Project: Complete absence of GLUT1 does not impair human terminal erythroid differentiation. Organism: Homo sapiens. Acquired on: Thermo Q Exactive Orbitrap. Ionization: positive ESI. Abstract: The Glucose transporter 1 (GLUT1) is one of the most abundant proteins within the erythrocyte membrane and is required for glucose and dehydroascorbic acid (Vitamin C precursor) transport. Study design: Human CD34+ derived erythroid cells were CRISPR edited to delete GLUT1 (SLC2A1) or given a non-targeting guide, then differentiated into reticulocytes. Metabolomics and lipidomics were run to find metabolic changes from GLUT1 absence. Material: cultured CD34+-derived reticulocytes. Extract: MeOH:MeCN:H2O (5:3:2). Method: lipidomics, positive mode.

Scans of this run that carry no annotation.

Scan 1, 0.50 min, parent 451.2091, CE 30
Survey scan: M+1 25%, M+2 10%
strong (>30%): 59.0804 92.1009 92.1054 114.0855 122.9639 326.9255

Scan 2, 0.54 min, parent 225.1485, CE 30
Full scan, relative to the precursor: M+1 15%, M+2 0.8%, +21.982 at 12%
strong (>30%): 225.1482
medium (5-30%): 119.0191 142.0349 161.0658
weak (<5%): 57.0707 92.1019 101.0086 104.9930 124.0244 127.0390 137.0296 160.0453 165.0516 179.0763

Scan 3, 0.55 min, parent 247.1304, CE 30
strong (>30%): 104.9925
medium (5-30%): 140.9942 159.0919 164.9304 188.0703 205.9861 247.1310

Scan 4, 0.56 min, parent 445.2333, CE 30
strong (>30%): 59.0612 99.8945 175.8555 192.8291 332.7593

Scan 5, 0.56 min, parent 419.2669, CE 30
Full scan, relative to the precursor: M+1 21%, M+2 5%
strong (>30%): 135.0804 178.8319 209.1170 419.2661
medium (5-30%): 64.9292

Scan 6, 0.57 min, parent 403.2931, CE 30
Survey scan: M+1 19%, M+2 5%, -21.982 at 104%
strong (>30%): 403.2927
medium (5-30%): 59.0612 84.0061 92.1023 283.0696

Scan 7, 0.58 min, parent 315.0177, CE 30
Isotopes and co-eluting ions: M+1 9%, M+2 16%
strong (>30%): 92.1045 149.8943 227.7683 258.1203 315.0181

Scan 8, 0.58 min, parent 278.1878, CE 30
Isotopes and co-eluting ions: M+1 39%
strong (>30%): 263.1639
medium (5-30%): 92.1024 278.1859
weak (<5%): 80.9143

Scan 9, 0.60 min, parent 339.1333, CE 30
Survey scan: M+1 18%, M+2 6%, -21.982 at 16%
strong (>30%): 339.1330
weak (<5%): 92.1035 102.1223 273.7237

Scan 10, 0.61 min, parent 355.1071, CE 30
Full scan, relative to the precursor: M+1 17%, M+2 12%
strong (>30%): 355.1067
weak (<5%): 60.0247 92.1022 142.8430 323.1832

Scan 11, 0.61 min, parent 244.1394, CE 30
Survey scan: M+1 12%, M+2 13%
strong (>30%): 119.0191 142.0350 161.0658 179.0764
medium (5-30%): 92.1005 92.1054 101.0088 137.0296 160.0455 203.0513
weak (<5%): 124.0246 179.1446

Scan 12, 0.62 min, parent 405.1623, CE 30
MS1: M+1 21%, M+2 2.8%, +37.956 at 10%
strong (>30%): 323.1592
weak (<5%): 363.1533

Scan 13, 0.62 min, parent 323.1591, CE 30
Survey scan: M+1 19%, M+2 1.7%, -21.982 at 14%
strong (>30%): 323.1591
weak (<5%): 92.1027 109.0284 127.0391

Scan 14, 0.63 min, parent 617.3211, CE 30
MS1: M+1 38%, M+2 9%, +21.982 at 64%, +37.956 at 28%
strong (>30%): 339.1331
weak (<5%): 92.1029

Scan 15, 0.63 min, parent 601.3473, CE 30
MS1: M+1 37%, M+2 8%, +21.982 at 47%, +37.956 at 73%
strong (>30%): 323.1591

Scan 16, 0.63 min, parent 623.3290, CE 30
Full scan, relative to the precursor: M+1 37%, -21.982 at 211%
strong (>30%): 323.1591
medium (5-30%): 623.3278
weak (<5%): 363.1505

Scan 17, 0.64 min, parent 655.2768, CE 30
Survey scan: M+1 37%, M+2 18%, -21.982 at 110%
strong (>30%): 355.1068
medium (5-30%): 92.1009 339.1332 377.0888
weak (<5%): 56.0167 73.9765 82.1141 92.1061 115.9396 150.1715 216.2186 325.3386 587.7231 595.0237 642.4141

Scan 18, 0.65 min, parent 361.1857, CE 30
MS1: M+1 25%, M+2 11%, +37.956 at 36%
strong (>30%): 57.0707 249.0604 267.0711 285.0807 301.1776
medium (5-30%): 92.1009 92.1058 191.9833 251.1600 305.1212

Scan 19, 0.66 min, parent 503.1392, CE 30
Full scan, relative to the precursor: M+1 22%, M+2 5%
strong (>30%): 323.1582 339.1330
medium (5-30%): 59.0611 92.1001 92.1061 120.8840 270.6986 316.3307 339.1707 429.2462
weak (<5%): 77.9363

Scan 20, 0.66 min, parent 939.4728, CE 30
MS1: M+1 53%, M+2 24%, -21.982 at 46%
strong (>30%): 76.8851 230.1913 339.1327 369.3796

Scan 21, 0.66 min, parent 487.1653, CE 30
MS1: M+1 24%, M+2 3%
strong (>30%): 323.1590
medium (5-30%): 92.1024
weak (<5%): 50.0304 81.8791 240.0249 242.1687 348.1039 378.2826

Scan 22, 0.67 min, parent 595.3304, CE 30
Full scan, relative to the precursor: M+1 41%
strong (>30%): 57.0604 59.0611 64.9998 85.1023 201.1998 335.1518 502.8981 571.4392

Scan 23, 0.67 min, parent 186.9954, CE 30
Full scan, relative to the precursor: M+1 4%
strong (>30%): 104.9927
medium (5-30%): 92.1009 92.1057 98.9845 140.9951
weak (<5%): 57.9469 100.1206

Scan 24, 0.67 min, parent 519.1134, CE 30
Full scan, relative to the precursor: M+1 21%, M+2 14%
strong (>30%): 59.0613 92.1026 355.1073
medium (5-30%): 408.8248

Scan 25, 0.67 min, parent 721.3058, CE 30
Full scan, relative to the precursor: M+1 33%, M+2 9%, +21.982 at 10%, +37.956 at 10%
strong (>30%): 90.9221 92.1033 142.0233 149.0125 170.9059 231.7417 339.1302 536.5355

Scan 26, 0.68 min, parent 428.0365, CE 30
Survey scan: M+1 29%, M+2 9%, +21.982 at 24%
strong (>30%): 136.0619
medium (5-30%): 92.1035 106.1220 112.8896 132.9183 172.0283 348.0685 357.3140

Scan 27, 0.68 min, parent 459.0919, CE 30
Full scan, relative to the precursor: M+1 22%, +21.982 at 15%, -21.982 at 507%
strong (>30%): 59.0611 180.9037
medium (5-30%): 65.0411 92.1015 330.2059

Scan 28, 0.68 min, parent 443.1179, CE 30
strong (>30%): 164.9306 355.1952
medium (5-30%): 263.8229 282.7349 363.4446 401.1758

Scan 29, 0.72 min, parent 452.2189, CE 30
strong (>30%): 60.9590 88.9785 120.0149 174.0317 192.0413 280.8582 394.1678

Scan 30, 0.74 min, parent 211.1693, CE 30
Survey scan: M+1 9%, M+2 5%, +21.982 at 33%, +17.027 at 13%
strong (>30%): 211.1689
medium (5-30%): 57.0708 155.1066

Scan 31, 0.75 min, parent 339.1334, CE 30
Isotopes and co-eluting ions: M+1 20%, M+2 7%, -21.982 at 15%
strong (>30%): 339.1332
medium (5-30%): 92.1026 131.0079 155.8145

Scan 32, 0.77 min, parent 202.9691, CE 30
strong (>30%): 119.0191 137.0293
medium (5-30%): 92.1021 94.9161 101.0087 102.0916 120.9662 142.0349 161.0658 179.0760 179.9781
weak (<5%): 57.0710

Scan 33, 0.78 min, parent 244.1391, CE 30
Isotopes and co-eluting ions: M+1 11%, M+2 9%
strong (>30%): 101.0090 119.0191 142.0349 161.0657 179.0761
medium (5-30%): 124.0245 137.0294 143.0555 160.0454 184.0806
weak (<5%): 52.9817 92.1024

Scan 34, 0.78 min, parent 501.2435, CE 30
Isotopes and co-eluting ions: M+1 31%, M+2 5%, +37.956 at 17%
strong (>30%): 419.2402
medium (5-30%): 75.0779 98.9529 157.8997 186.0210 379.2697

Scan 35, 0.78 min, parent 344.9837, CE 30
strong (>30%): 92.1029 104.9925 262.9819 267.1232
medium (5-30%): 102.1018 109.8558 173.0333

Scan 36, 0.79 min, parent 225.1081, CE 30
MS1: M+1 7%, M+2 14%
strong (>30%): 119.0191 142.0349 161.0658
medium (5-30%): 101.0088 124.0244 137.0292 160.0453 179.0764
weak (<5%): 92.1002 92.1052 107.0631 143.0554 165.0502 166.8336 171.8273 184.0827

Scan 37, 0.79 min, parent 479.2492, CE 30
strong (>30%): 92.1050 94.0511 200.9372 273.3238 328.0266 333.7706 355.7852

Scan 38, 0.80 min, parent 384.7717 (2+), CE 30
strong (>30%): 102.0918 384.7693
medium (5-30%): 57.5950 57.7750 61.0263 67.3555 84.0818 89.4849 92.1001 92.1049 124.1892 202.1074 234.1780 585.3666 600.2589 649.8358

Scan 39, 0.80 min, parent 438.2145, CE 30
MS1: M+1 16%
strong (>30%): 74.0326 92.1037 136.9720 186.1109 214.9023 233.7557 235.1695

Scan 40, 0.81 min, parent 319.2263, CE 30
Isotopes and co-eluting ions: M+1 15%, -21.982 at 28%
strong (>30%): 56.9527 70.0073 93.0860 155.9682 233.7869

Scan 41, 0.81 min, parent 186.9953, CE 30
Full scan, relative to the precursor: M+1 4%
strong (>30%): 104.9927
medium (5-30%): 92.1042 98.9846 140.9952

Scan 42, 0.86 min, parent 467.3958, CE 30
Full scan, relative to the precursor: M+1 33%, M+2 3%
strong (>30%): 59.0612
medium (5-30%): 83.8709 92.1032 403.3639

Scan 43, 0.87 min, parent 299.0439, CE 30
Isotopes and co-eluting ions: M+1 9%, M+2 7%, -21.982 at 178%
strong (>30%): 92.1061 299.0442
medium (5-30%): 73.9190 92.1010 234.2218

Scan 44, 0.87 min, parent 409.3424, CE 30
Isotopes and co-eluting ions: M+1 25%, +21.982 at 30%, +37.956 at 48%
strong (>30%): 70.0763 96.0072 109.0390 357.2796 394.7090

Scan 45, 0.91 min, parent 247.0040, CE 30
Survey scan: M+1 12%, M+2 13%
strong (>30%): 92.1056 104.9925
medium (5-30%): 58.0630 77.0050 92.1007 140.9943 202.1774

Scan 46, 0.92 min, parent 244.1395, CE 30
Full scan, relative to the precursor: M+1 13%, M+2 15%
strong (>30%): 119.0191 142.0349 161.0658 179.0763
medium (5-30%): 101.0088 124.0246 137.0295 143.0554 160.0454 184.0817
weak (<5%): 83.8823 85.0309 87.9606 92.0986 92.1046 161.0295 179.0409 215.0046 231.0518

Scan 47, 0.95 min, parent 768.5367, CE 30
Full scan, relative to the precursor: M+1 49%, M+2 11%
strong (>30%): 184.1694 768.5317
medium (5-30%): 92.1043 115.8745 326.9528 546.2382

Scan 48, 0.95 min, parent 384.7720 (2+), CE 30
strong (>30%): 74.6316 80.7212 85.0657 86.2210 92.1030 102.0920 112.6260 117.0389 184.1341 220.1419 238.2628 245.1499 279.7076 284.6822 334.7276 367.8152 384.7708 417.2828 634.5705
medium (5-30%): 59.7199

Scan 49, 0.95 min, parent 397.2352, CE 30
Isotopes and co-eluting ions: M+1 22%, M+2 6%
strong (>30%): 92.1021 267.1222 397.2346
medium (5-30%): 56.8915 100.8562 241.7662 267.3301 330.0500

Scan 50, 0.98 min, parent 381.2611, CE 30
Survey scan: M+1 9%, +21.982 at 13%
strong (>30%): 70.5677 79.3519 92.1014 105.7617 112.3431 118.2036 137.3004 210.5911 217.2806 241.6687 331.9022 381.2601

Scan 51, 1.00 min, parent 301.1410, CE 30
strong (>30%): 92.1047 240.2324
medium (5-30%): 95.0554 236.9751 251.8194

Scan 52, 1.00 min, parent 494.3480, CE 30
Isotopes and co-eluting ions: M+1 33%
strong (>30%): 57.9399 160.9700 237.1113 387.4530 427.1206 494.3451

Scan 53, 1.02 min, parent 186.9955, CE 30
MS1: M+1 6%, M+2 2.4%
strong (>30%): 104.9927
medium (5-30%): 98.9847 120.8665 140.9953

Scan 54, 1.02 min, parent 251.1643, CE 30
strong (>30%): 54.0777 59.0499 59.0612 75.0447 135.0808 149.0235 251.1627

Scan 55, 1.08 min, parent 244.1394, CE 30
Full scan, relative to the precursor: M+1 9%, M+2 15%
strong (>30%): 119.0192 137.0294 142.0349 161.0657 179.0762
medium (5-30%): 92.1022 101.0090 124.0242 143.0558 160.0459 184.0817
weak (<5%): 73.0701 125.0949 149.0721 203.1850

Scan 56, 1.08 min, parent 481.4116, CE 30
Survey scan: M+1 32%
strong (>30%): 59.0612
medium (5-30%): 59.9648 60.2969 76.3304 83.6726 84.7835 92.1022 137.7599 143.2424 172.2525 251.3588

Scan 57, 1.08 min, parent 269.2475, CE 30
strong (>30%): 104.9925
medium (5-30%): 54.9420 73.9361 84.0813 219.8608

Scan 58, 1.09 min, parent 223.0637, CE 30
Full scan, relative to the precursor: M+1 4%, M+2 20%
strong (>30%): 98.9758 149.0232 223.0634
medium (5-30%): 56.9608

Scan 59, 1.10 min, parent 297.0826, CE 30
strong (>30%): 59.0612 92.1051 239.1055 283.0311
medium (5-30%): 193.2427 212.8451

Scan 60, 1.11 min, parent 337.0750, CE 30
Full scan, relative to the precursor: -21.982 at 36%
strong (>30%): 55.1438 66.2615 84.4786 92.1045 96.6118 100.6701 101.5863 108.5738 113.2329 126.3142 135.4219 208.6044 295.4201
